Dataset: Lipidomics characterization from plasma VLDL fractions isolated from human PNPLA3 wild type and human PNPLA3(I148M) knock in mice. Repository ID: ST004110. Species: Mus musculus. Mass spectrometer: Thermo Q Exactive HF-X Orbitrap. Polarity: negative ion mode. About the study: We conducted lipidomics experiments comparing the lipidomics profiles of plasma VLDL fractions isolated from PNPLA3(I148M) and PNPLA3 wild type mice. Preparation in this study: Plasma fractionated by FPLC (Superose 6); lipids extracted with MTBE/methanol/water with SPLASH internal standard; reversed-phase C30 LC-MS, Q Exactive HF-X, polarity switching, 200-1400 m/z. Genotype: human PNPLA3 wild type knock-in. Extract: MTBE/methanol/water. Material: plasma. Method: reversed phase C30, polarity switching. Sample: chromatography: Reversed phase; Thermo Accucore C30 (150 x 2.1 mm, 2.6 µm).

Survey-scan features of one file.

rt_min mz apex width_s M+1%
2.72 248.9279 4.6e4 8 -
2.72 262.9895 4.3e4 17 -
2.73 249.9638 5.4e4 15 -
2.73 514.8939 4.5e4 15 -
2.79 393.9436 5.5e4 7 -
2.81 248.7301 7.5e4 28 -
2.81 624.8588 6.5e4 40 -
2.81 486.9520 6.1e4 56 -
2.82 356.8883 6.5e4 66 -
2.82 588.8360 4.9e4 13 -
2.84 312.9198 4.9e4 10 -
2.85 229.0080 6.4e4 108 -
2.87 224.8410 9.0e4 12 -
2.87 224.8033 5.0e4 13 -
2.88 248.9493 1.9e5 20 -
2.88 556.8711 5.6e4 16 -
2.88 576.8837 4.8e4 8 -
2.88 544.8461 4.7e4 5 -
2.90 316.9609 5.4e4 17 -
2.90 353.9548 4.9e4 7 -
2.90 610.8424 4.2e4 10 -
2.91 249.9640 6.9e4 9 -
2.92 224.8442 1.1e5 12 -
2.92 348.8574 6.7e4 13 -
2.92 514.8937 6.2e4 18 -
2.92 250.1595 5.5e4 9 -
2.92 540.9242 5.0e4 9 -
2.92 426.8863 5.0e4 26 -
2.94 304.9144 5.4e4 10 -
2.94 602.8534 5.4e4 14 -
2.94 239.9028 4.5e4 9 -
2.95 249.1171 8.3e4 23 -
2.95 348.8827 4.9e4 12 -
2.98 249.0021 1.9e5 10 -
2.98 248.8269 6.3e4 10 -
3.03 390.8218 5.2e4 11 -
3.04 208.0725 6.4e4 103 -
3.04 471.9429 6.2e4 8 -
3.04 221.8006 6.0e4 33 -
3.04 505.9036 5.5e4 6 -
